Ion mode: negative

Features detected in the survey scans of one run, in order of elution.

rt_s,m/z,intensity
1077,642.614,3.0e1
1077,368.754,2.0e1
1077,753.535,1.9e1
1077,687.617,3.0e1
1077,129.879,2.7e1
1077,171.876,1.3e1
1078,134.869,3.4e1
1078,378.777,2.6e1
1078,467.780,2.0e1
1078,332.806,1.9e1
1078,841.505,1.7e1
1078,145.927,3.9e1
1078,568.703,3.5e1
1078,699.622,3.1e1
1078,182.895,3.0e1
1078,493.716,2.3e1
1078,534.707,1.9e1
1078,197.801,1.2e1
1079,138.907,2.5e1
1079,117.931,2.5e1
1079,535.706,2.3e1
1079,486.677,1.7e1
1079,418.785,1.6e1
1079,650.624,3.1e1
1079,336.807,2.6e1
1079,720.597,2.0e1
1079,260.864,1.8e1
1079,278.853,1.8e1
1079,346.795,1.6e1
1079,410.771,1.5e1
1079,870.529,1.1e1
1080,334.784,3.7e1
1080,533.705,2.9e1
1080,566.708,2.9e1
1080,798.525,2.4e1
1080,162.933,1.5e1
1080,367.760,1.2e1
1080,759.568,2.8e1
1080,673.618,2.6e1
1080,661.592,2.2e1
1080,817.544,1.8e1
1080,771.567,1.7e1
1080,443.744,1.7e1
1080,796.510,1.5e1
1080,188.890,1.1e1
1080,345.802,8.1e0
1081,611.707,3.5e1
1081,669.648,1.8e1
1081,380.770,1.8e1
1081,691.600,1.6e1
1081,480.721,3.5e1
1081,105.934,8.1e0
1082,609.633,3.0e1
1082,207.829,2.8e1
1082,335.794,2.4e1
1082,482.777,2.3e1
1082,459.741,2.1e1
1082,175.865,1.5e1
1082,299.816,1.5e1
1082,379.781,3.6e1
1083,671.637,3.9e1
1083,605.642,2.2e1
1083,685.613,1.9e1
1083,702.605,1.3e1
1083,876.527,1.0e1
1083,571.702,2.4e1
1083,186.877,1.5e1
1083,729.577,8.1e0
1084,599.701,2.5e1
1084,582.697,2.0e1
1084,586.697,1.7e1
1084,129.933,1.4e1
1084,130.886,1.4e1
1084,874.497,1.0e1
1084,687.627,3.5e1
1084,718.613,1.9e1
1084,648.610,1.1e1
1084,150.913,8.1e0
1084,522.708,8.1e0
1085,116.924,3.0e1
1085,658.640,2.7e1
1085,673.627,2.0e1
1085,332.796,1.4e1
1085,465.760,1.3e1
1085,380.786,1.3e1
1085,132.866,1.0e1
1085,290.792,2.1e1
1085,674.606,1.0e1
1085,406.752,9.8e0
1085,126.885,8.1e0
1086,414.746,1.8e1
1086,672.640,1.1e1
1086,320.813,9.7e0
1087,568.701,2.7e1
1087,101.936,1.3e1
1087,115.919,1.2e1
1087,800.547,1.1e1
1087,182.891,1.2e1
1087,828.490,8.1e0
1087,470.779,8.1e0
1088,759.586,1.2e1
1088,115.924,9.1e0
1088,253.838,1.8e1
1088,710.569,1.1e1
1088,206.969,1.1e1
1089,190.871,2.3e1
1089,100.948,1.9e1
1089,377.792,1.3e1
1089,105.934,8.1e0
1090,480.698,1.4e1
1090,260.859,1.2e1
1090,697.590,6.1e0
1091,571.722,9.9e0
1091,144.939,9.8e0
1091,542.722,6.1e0
1091,831.512,4.1e0
1091,570.701,3.7e1
1091,172.864,1.2e1
1091,454.777,7.1e0
1092,420.779,1.9e1
1092,189.864,4.1e0
1092,716.637,1.6e1
1092,599.723,7.1e0
1093,408.783,1.9e1
1093,671.634,1.9e1
1093,572.701,1.0e1
1093,482.758,8.8e0
1093,510.721,7.1e0
1093,661.603,3.0e0
1093,162.984,9.1e0
1094,525.718,1.9e1
1094,151.925,5.1e0
1094,118.944,5.1e0
1094,480.721,1.2e1
1094,160.894,1.1e1
1095,152.893,2.4e1
1095,574.699,8.9e0
1095,171.873,7.0e0
1095,379.783,1.6e1
1095,609.640,6.1e0
1096,467.755,1.0e1
1096,332.783,8.4e0
1096,759.565,8.1e0
1096,174.873,3.0e1
1096,156.892,9.1e0
1096,186.875,8.1e0
1096,117.932,7.1e0
1097,469.768,2.3e1
1097,116.925,1.5e1
1097,451.764,7.1e0
1097,134.863,7.3e0
1098,336.857,1.7e1
1098,217.862,3.5e1
1098,174.878,2.7e1
1098,206.967,1.7e1
1098,571.729,6.3e0
1099,352.844,2.7e1
1099,625.669,4.1e0
1099,159.891,1.0e1
1100,134.984,1.1e1
1100,118.990,8.1e0
1101,206.971,1.4e1
1102,174.874,2.3e1
1102,334.792,1.7e1
1102,218.870,2.8e1
1103,605.650,6.1e0
1103,420.785,1.1e1
1103,388.787,8.1e0
1103,117.930,6.1e0
1103,557.702,3.0e0
1104,116.928,1.8e1
1104,118.987,7.1e0
1104,262.855,2.6e1
1104,134.990,1.1e1
1104,105.931,6.1e0
1104,414.757,3.0e0
1104,566.708,3.0e0
1105,506.720,4.1e0
1105,295.827,3.6e0
1105,129.882,9.1e0
1105,206.909,7.1e0
1105,271.851,2.0e0
1106,644.615,4.1e0
1106,334.777,1.4e1
1106,104.922,3.0e0
1107,164.891,9.7e0
1107,673.634,6.1e0
1107,162.931,5.3e0
1107,626.604,5.1e0
1107,416.773,4.1e0
1107,113.939,2.0e0
1107,232.041,2.0e0
1107,105.934,1.1e1
1107,132.863,4.1e0
1108,217.862,3.2e1
1108,435.714,6.9e0
1108,151.920,5.1e0
1108,691.587,3.0e0
1108,547.727,3.0e0
1108,162.976,1.7e1
